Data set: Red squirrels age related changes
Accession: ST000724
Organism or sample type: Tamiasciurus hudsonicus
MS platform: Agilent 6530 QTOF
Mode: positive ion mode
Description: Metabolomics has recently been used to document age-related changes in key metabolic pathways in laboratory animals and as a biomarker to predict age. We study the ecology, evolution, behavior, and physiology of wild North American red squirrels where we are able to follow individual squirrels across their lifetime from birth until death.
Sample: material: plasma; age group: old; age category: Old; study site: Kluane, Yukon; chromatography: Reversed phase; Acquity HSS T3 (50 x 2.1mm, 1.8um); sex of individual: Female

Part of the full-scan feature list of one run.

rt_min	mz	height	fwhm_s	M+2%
22.75	379.283	2.4e5	3	3
22.75	732.446	7.1e4	3	-
22.75	710.453	5.9e4	3	-
22.75	357.300	3.7e4	3	-
22.75	806.552	3.1e4	3	-
22.75	746.461	2.6e4	4	50
22.75	734.456	2.4e4	5	-
22.76	572.370	4.7e5	3	9
22.76	550.388	4.2e5	3	8
22.76	856.567	8.4e4	4	34
22.76	834.577	5.4e4	4	-
22.76	718.442	4.8e4	3	47
22.76	708.430	4.5e4	3	-
22.76	884.538	4.3e4	4	-
22.76	844.532	4.2e4	3	-
22.76	688.438	4.1e4	4	58
22.76	686.427	4.1e4	6	-
22.76	900.533	4.0e4	4	-
22.76	281.248	3.3e4	5	-
22.76	726.438	3.2e4	3	-
22.76	894.549	2.9e4	6	-
22.76	862.556	2.8e4	14	53
22.76	886.553	2.5e4	13	-
22.76	698.438	2.4e4	3	-
22.77	672.421	5.8e4	3	-
22.77	670.407	5.2e4	3	-
22.77	704.447	4.8e4	3	20
22.77	842.522	4.5e4	4	-
22.77	648.424	3.8e4	4	-
22.77	702.441	3.5e4	3	-
22.77	892.551	2.6e4	7	-
22.77	820.534	2.5e4	4	-
22.78	337.168	6.5e4	5	40
22.78	650.438	5.0e4	3	-
22.78	599.435	2.5e4	4	-
22.79	319.195	4.2e4	5	-
22.79	758.460	2.4e4	4	-
22.80	288.233	3.2e4	3	-
22.80	722.443	2.9e4	4	-
22.81	718.459	2.5e4	3	-
22.82	664.446	4.8e4	2	-
22.83	466.330	2.8e4	3	-
22.83	508.375	2.6e4	3	-
22.84	143.959	2.7e4	6	-
22.84	824.514	2.5e4	3	-
22.85	538.389	2.6e5	3	6
22.85	560.370	7.4e4	4	8
22.85	125.986	3.0e4	6	-
22.85	802.523	2.5e4	3	-
22.85	674.436	4.4e4	6	-
22.87	696.425	3.6e4	6	-
22.88	678.471	7.5e4	4	12
22.88	732.480	7.3e4	3	18
22.88	510.393	7.3e4	3	5
22.88	868.538	7.1e4	5	-
22.88	844.564	7.0e4	5	97
22.88	532.375	5.2e4	3	6
22.88	700.453	5.1e4	4	-
22.88	395.221	4.8e4	4	41
22.88	822.583	4.0e4	6	-
22.88	888.560	3.3e4	12	-
22.88	468.345	2.6e4	3	-
22.88	722.446	2.5e4	4	-
22.88	910.547	2.5e4	13	-
22.89	850.529	9.2e4	4	-
22.89	503.371	8.9e4	3	7
22.89	830.552	8.9e4	6	-
22.89	870.554	5.1e4	5	-
22.89	463.379	3.6e4	2	-
22.89	848.558	3.1e4	10	-
22.89	892.563	3.0e4	7	-
22.89	838.571	2.9e4	4	-
22.89	307.265	2.9e4	3	-
22.89	842.548	2.4e4	6	-
22.90	710.439	1.5e5	3	16
22.90	688.456	8.9e4	3	-
22.90	810.527	3.4e4	6	-
22.90	284.295	2.8e4	3	-
22.92	836.596	1.5e5	2	-
22.92	858.582	1.3e5	4	-
22.92	874.576	8.8e4	5	-
22.93	143.959	2.5e4	4	-
22.95	907.572	2.7e4	16	-
23.01	293.248	1.4e5	3	-
23.01	882.578	2.6e4	15	61
23.01	315.230	2.5e4	3	-
23.02	854.552	6.3e4	8	-
23.02	860.581	2.7e4	4	-
23.03	832.567	8.5e4	7	-
23.05	790.559	1.6e5	4	13
23.05	728.485	3.5e4	3	-
23.05	786.529	2.6e4	5	-
23.05	888.579	2.4e4	10	-
23.05	750.468	2.4e4	3	-
23.08	810.527	1.2e5	6	-
23.08	830.552	4.7e4	8	-
23.08	872.587	4.2e4	7	-
23.08	852.544	3.8e4	8	-
23.08	850.610	3.4e4	6	-
23.09	788.545	2.2e5	5	-
23.09	874.582	8.2e4	12	-
23.09	896.564	5.4e4	12	-
23.10	881.594	2.7e4	2	-
23.10	860.567	2.6e4	8	-
23.13	365.246	3.1e4	3	-
23.13	343.264	2.4e4	3	-
23.14	814.560	2.3e5	6	-
23.14	836.544	1.1e5	6	-
23.14	413.267	2.7e4	3	-
23.15	798.564	5.1e4	3	-
23.15	820.557	3.5e4	7	-
23.15	367.336	2.6e4	6	-
23.15	878.554	6.1e4	9	-
23.16	393.299	4.8e5	3	3
23.16	371.316	1.2e5	3	4
23.16	763.607	7.2e4	2	-
23.17	319.264	1.4e5	3	3
23.17	341.246	3.3e4	3	-
23.20	858.581	5.1e4	17	-
23.20	445.330	4.3e4	3	-
23.20	295.264	7.6e4	3	-
23.20	860.583	2.8e4	3	-
23.22	834.587	2.5e5	4	-
23.22	856.570	1.4e5	12	-
23.23	862.560	4.1e4	6	-
23.24	790.562	5.5e5	4	14
23.24	812.544	3.4e5	4	-
23.24	772.550	8.7e4	5	-
23.24	423.253	3.5e4	4	43
23.26	756.553	3.7e4	5	21
23.26	770.533	3.4e4	4	-
23.27	774.565	1.6e5	4	12
23.27	796.549	1.3e5	5	-
23.30	338.343	1.2e5	3	3
23.30	360.324	3.6e4	3	3
23.31	836.550	6.2e4	8	-
23.31	580.435	4.5e4	3	8
23.33	818.589	2.1e5	5	-
23.33	840.573	1.6e5	7	-
23.33	401.343	5.7e4	3	6
23.33	820.573	3.9e4	9	-
23.34	822.563	6.0e4	10	-
23.34	801.583	3.3e4	5	-
23.37	838.559	1.9e5	10	-
23.37	770.536	2.3e4	4	-
23.38	816.577	3.3e5	10	-
23.38	427.764	2.6e4	7	-
23.39	620.412	2.8e4	4	-
23.40	804.575	5.3e4	4	-
23.40	826.573	3.1e4	6	-
23.40	598.400	2.8e4	4	-
23.40	576.387	2.6e4	4	-
23.41	772.550	1.8e5	7	-
23.42	794.533	9.0e4	7	-
23.42	554.374	2.5e4	3	-
23.43	532.361	2.4e4	3	-
23.45	864.574	6.6e4	5	-
23.48	866.591	4.0e4	6	-
23.48	844.593	3.5e4	11	-
23.48	777.571	2.4e4	4	17
23.49	798.565	1.2e5	8	-
23.49	820.552	6.5e4	8	-
23.50	822.567	5.1e4	5	-
23.50	901.725	3.1e4	8	33
23.55	818.592	7.3e5	5	15
23.55	840.574	3.4e5	5	-
23.55	801.584	5.6e4	6	-
23.55	428.771	2.7e4	5	-
23.59	784.585	5.1e4	6	31
23.60	802.597	2.3e5	4	13
23.60	420.773	2.8e4	4	-
23.60	824.580	1.6e5	5	-
23.60	821.560	2.5e4	3	-
23.61	485.361	7.9e4	4	-
23.61	445.369	6.0e4	3	5
23.64	842.591	1.8e5	5	-
23.64	864.574	1.4e5	5	-
23.64	774.564	2.4e4	6	-
23.65	385.347	2.3e4	4	-
23.65	848.578	4.4e4	6	-
23.66	675.544	6.0e4	4	11
23.66	796.548	2.7e4	6	-
23.71	608.466	4.4e4	4	10
23.72	822.564	1.8e5	10	-
23.73	866.587	6.1e4	11	25
23.73	820.559	4.0e4	4	-
23.74	844.605	7.2e4	6	-
23.74	850.596	2.3e4	15	-
23.76	701.561	1.3e5	4	10
23.76	846.577	4.7e4	6	-
23.76	723.543	4.0e4	4	13
23.79	800.580	2.4e5	9	-
23.79	823.567	8.9e4	10	-
23.79	778.540	7.0e4	4	18
23.79	419.767	2.4e4	10	-
23.80	721.586	2.7e4	4	-
23.82	143.959	5.2e4	39	-
23.82	168.983	3.6e4	33	5
23.83	901.727	7.6e4	7	26
23.83	125.986	7.1e4	21	-
23.83	184.986	4.7e4	38	-
23.83	84.960	2.8e4	32	-
23.83	653.476	2.4e4	5	-
23.86	842.593	9.7e4	4	-
23.86	864.575	5.7e4	4	-
23.86	776.526	5.1e4	5	-
23.87	689.562	1.9e5	4	9
23.87	711.543	7.4e4	4	11
23.87	742.540	4.3e4	4	15
23.90	469.367	1.8e5	2	6
23.90	569.386	1.1e6	3	11
23.90	429.374	1.6e5	3	6
23.90	754.540	1.0e5	7	14
23.91	564.431	2.1e5	3	13
23.91	826.592	5.9e4	6	37
23.92	547.404	3.3e5	4	11
23.94	553.391	1.3e6	4	11
23.94	531.409	8.6e5	4	10
23.95	730.539	1.1e5	4	11
23.95	804.552	9.6e4	7	-
23.95	983.733	7.4e4	3	25
23.99	780.556	8.9e5	5	13
24.00	802.540	3.3e5	5	-
24.00	409.754	5.2e4	5	-
24.03	125.986	5.9e4	7	-
24.03	143.959	4.2e4	8	-
24.03	168.982	2.9e4	8	5
24.04	184.985	3.7e4	8	-
24.05	778.538	1.5e5	4	-
24.05	397.755	2.9e4	3	-
24.10	703.577	1.2e6	5	11
24.11	725.558	2.2e5	6	10
24.11	722.546	2.7e4	4	-
24.11	371.265	5.7e4	6	-
24.15	768.553	4.7e4	4	16
24.16	828.553	1.9e5	3	25
24.16	806.571	5.4e5	3	14
24.16	422.761	3.5e4	3	-
24.17	766.536	2.5e4	3	-
24.18	744.555	1.0e5	3	11
24.22	756.556	9.6e5	6	13
24.25	729.591	4.8e4	4	13
24.26	778.537	1.6e5	8	-
24.26	397.754	3.0e4	5	-
24.28	125.986	4.3e4	9	-
24.28	143.959	3.3e4	5	-
24.28	184.986	2.6e4	6	41
24.29	732.555	8.4e4	4	11
24.29	754.537	2.8e4	4	-
24.31	804.553	2.2e5	8	-
24.31	410.762	4.3e4	7	-
24.31	705.592	8.7e4	4	10
24.35	806.571	5.6e5	4	-
24.36	828.553	1.2e5	4	-
24.36	832.586	1.3e5	4	17
24.36	717.592	5.9e4	3	11
24.36	854.567	2.9e4	4	-
24.37	770.570	5.2e4	7	17
24.38	830.567	7.3e4	3	-
24.39	808.586	3.6e5	4	14
24.41	782.571	1.2e6	4	14
24.50	758.571	1.5e6	7	13
24.51	780.553	1.9e5	4	-
24.51	770.571	6.7e4	3	-
24.51	398.762	2.7e4	4	-
24.54	830.567	1.2e5	4	24
24.55	808.586	7.3e5	4	14
24.61	784.587	1.5e6	12	14
24.62	742.544	4.1e4	4	14
24.64	806.569	2.2e5	11	-
24.65	411.770	3.6e4	4	-
24.66	125.987	2.6e4	4	-
24.66	820.585	2.8e4	5	29
24.68	731.609	2.3e5	4	11
24.69	808.587	4.3e5	4	-
24.69	830.568	4.2e4	4	-
24.69	753.589	2.5e4	5	23
24.70	369.353	1.5e5	5	5
24.70	766.575	1.1e5	4	-
24.71	834.602	1.7e5	5	15
24.71	768.589	5.5e4	4	13
24.73	796.587	3.0e5	4	15
24.73	818.569	3.0e4	5	-
24.75	734.571	2.0e5	4	11
24.76	756.554	2.4e4	4	-
24.76	810.603	3.9e5	6	14
24.77	832.584	6.2e4	4	-
24.78	772.588	5.4e5	4	13
24.78	794.570	7.8e4	4	-
24.83	784.588	1.2e6	6	14
24.85	768.589	4.2e4	5	14
24.86	757.623	2.7e4	4	-
24.89	744.591	3.7e4	6	15
24.91	760.586	1.4e6	6	13
24.93	782.569	2.3e5	7	-
24.94	399.770	3.9e4	6	-
24.96	125.986	3.8e4	8	-
24.98	816.586	3.6e4	5	-
24.99	794.607	1.4e5	4	15
24.99	436.778	2.6e4	5	-
25.00	834.603	5.7e5	5	21
25.00	856.584	1.5e5	5	20
25.01	792.569	4.1e4	4	-
25.02	745.621	3.8e4	4	12
25.03	808.583	8.6e4	3	-
25.03	770.606	5.7e4	3	18
25.03	798.601	5.3e4	5	18
25.06	832.584	1.2e5	4	-
25.07	810.602	1.2e6	4	15
25.20	786.602	1.5e6	8	14
25.21	744.557	5.8e4	4	12
25.22	810.600	1.4e5	6	-
25.23	808.584	2.0e5	10	-
25.24	412.778	3.5e4	9	-
25.25	836.618	1.3e5	5	22
25.25	858.599	3.0e4	5	26
25.29	774.602	1.3e5	6	14
25.30	796.591	4.2e4	6	-
25.36	770.602	3.5e4	6	20
25.36	818.603	3.4e4	6	35
25.38	824.615	3.2e4	5	20
25.39	768.588	2.8e4	5	-
25.40	746.606	8.8e4	5	13
25.41	781.618	2.6e4	6	18
25.43	759.638	1.5e5	6	13
25.44	425.785	3.2e4	12	-
25.46	858.598	2.9e4	5	-
25.46	836.614	1.5e5	6	-
25.47	794.603	3.9e4	6	-
25.50	812.618	9.0e5	10	15
25.50	834.600	2.1e5	11	-
25.52	752.559	2.7e4	5	16
25.53	824.617	6.7e4	7	18
25.55	762.603	1.4e5	5	13
25.56	784.585	4.6e4	6	-
25.60	728.560	3.0e4	5	14
25.61	800.618	2.8e5	6	14
25.61	822.602	1.3e5	6	-
25.66	639.497	7.4e4	4	11
25.67	796.623	1.1e5	5	15
25.67	818.604	5.3e4	5	25
25.72	810.601	2.6e5	11	-
25.74	788.619	1.1e6	7	14
25.76	772.623	8.8e4	7	13
25.76	413.785	4.4e4	9	-
25.76	838.630	2.8e4	25	-
25.79	730.576	3.6e4	5	13
25.82	811.644	1.2e5	4	13
25.84	833.650	3.3e4	6	22
25.86	665.512	3.6e4	7	14
25.89	685.554	3.0e4	11	-
25.92	143.959	4.2e4	36	-
25.94	773.652	3.8e4	7	15
25.96	615.498	7.3e4	5	8
26.00	836.616	1.4e5	13	-
26.01	814.635	2.3e5	14	14
26.03	838.632	5.5e4	8	12
26.04	860.616	2.4e4	6	20
26.06	168.983	3.4e4	35	-
26.21	641.515	6.0e5	6	10
26.22	636.559	4.1e4	6	-
26.22	601.521	4.0e4	5	16
26.28	802.634	4.1e4	9	16
26.30	84.960	3.4e4	36	-
26.31	184.986	3.6e4	36	-
26.34	901.727	2.5e4	14	-
26.37	168.994	3.5e4	7	-
26.40	641.668	5.9e4	7	10
26.40	185.001	3.4e4	7	-
26.40	893.973	3.1e4	7	-
26.41	901.970	2.8e4	6	29
26.41	892.980	2.3e4	7	-
26.42	897.940	1.8e5	7	22
26.43	84.953	3.5e4	7	-
26.43	875.947	2.9e4	8	28
26.47	184.986	3.6e4	95	-
26.48	143.959	4.2e4	95	-
26.48	774.641	2.5e4	6	-
26.50	561.399	3.5e4	3	-
26.50	517.373	3.1e4	3	-
26.50	605.425	2.8e4	3	8
26.50	473.346	2.5e4	3	-
26.51	787.671	1.6e5	7	14
26.51	809.652	6.3e4	6	16
26.51	922.010	2.4e4	6	5
26.61	790.634	4.2e4	7	15
26.62	667.529	2.4e4	14	-
26.62	812.616	2.8e4	7	-
26.64	813.687	2.0e5	7	14
26.64	835.669	1.0e5	6	17
26.80	617.513	6.8e4	6	9
26.84	816.651	4.1e4	12	17
26.91	168.983	3.4e4	95	-
26.97	901.728	3.5e4	47	-
26.99	875.713	1.2e5	41	-
27.03	877.723	2.5e4	45	-
27.12	643.529	2.2e5	7	10
27.18	801.686	1.0e5	9	14
27.19	823.668	3.4e4	7	19
27.47	842.666	3.2e4	9	18
